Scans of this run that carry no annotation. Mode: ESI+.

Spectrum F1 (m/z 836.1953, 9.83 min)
mz,intensity
357.0703,1
530.7437,3
531.7374,20
532.7427,21
533.7522,10
610.8816,2
611.8811,13
612.8822,7
613.8994,3
715.4433,1
716.4597,5
776.1341,1
776.4487,1
776.4812,1
836.2000,100

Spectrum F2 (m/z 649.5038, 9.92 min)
mz,intensity
88.1126,15
562.4016,100
649.5027,49

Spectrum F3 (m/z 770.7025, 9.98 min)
mz,intensity
87.0650,1
88.1133,20
102.1303,1
311.3092,1
339.3414,2
411.1081,2
453.1755,1
495.4283,1
496.4441,2
497.1752,1
497.4384,1
509.4569,1
510.4613,1
511.4521,2
524.4789,1
525.4780,2
581.5341,2
646.7980,1
657.6837,1
663.3573,2
666.8495,1
674.7032,1
677.4261,1
693.4673,1
705.4569,8
708.8718,1
710.7421,1
711.1396,1
735.5047,6
753.5141,4
753.5397,2
770.7054,100

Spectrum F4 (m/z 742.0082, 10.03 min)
mz,intensity
576.8459,1
577.8513,21
659.9291,10
742.0076,100

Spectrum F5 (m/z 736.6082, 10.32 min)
mz,intensity
179.0014,19
413.2734,3
431.2854,37
433.2665,5
439.3834,2
447.2830,4
449.2831,3
611.2692,5
683.5662,25
701.4128,2
701.5692,98
703.5433,2
718.6152,3
719.5915,20
736.6107,100

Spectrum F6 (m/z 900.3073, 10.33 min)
mz,intensity
594.8477,2
595.8513,20
596.8563,20
597.8643,7
598.8641,1
610.8731,1
611.8793,12
612.8879,9
613.8846,3
900.3093,100

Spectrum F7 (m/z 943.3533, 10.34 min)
mz,intensity
59.0618,4
413.2704,2
553.4859,2
779.1081,2
883.4384,3
883.5358,2
943.3491,100

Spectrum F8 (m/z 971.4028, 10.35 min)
mz,intensity
88.1161,3
340.9717,3
369.0087,7
593.2640,9
594.2522,3
621.2931,12
622.2964,26
761.5310,8
762.5095,9
762.5420,3
773.5472,3
774.5488,6
791.5673,5
792.5526,13
801.2341,3
818.4972,3
821.5750,4
822.5928,4
832.5102,5
839.6374,3
845.5383,8
846.5439,100
855.6549,3
864.5539,6
875.5994,7
876.5839,19
876.6272,10
888.6276,12
894.6010,4
894.6239,9
906.6513,42
935.6822,6
936.6872,49
954.6070,3
954.7196,5
971.3900,55

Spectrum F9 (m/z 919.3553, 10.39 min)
mz,intensity
612.8871,8
613.8898,53
614.8932,70
615.9023,12
916.4149,2
919.3514,100

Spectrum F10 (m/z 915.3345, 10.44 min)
mz,intensity
609.8668,8
610.8714,52
611.8785,57
612.8841,41
613.8909,19
614.8952,3
915.3304,100

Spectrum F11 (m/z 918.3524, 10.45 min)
mz,intensity
611.8828,2
612.8855,25
613.8902,82
614.8977,25
615.8983,2
915.4149,2
918.3477,100

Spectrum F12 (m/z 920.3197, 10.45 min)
mz,intensity
612.8852,1
613.8905,11
614.8943,28
615.8972,33
616.8987,2
920.3194,100

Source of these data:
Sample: material: lipid standards; run type: standard; method: reversed-phase LC-MS, positive mode, QTOF
Study: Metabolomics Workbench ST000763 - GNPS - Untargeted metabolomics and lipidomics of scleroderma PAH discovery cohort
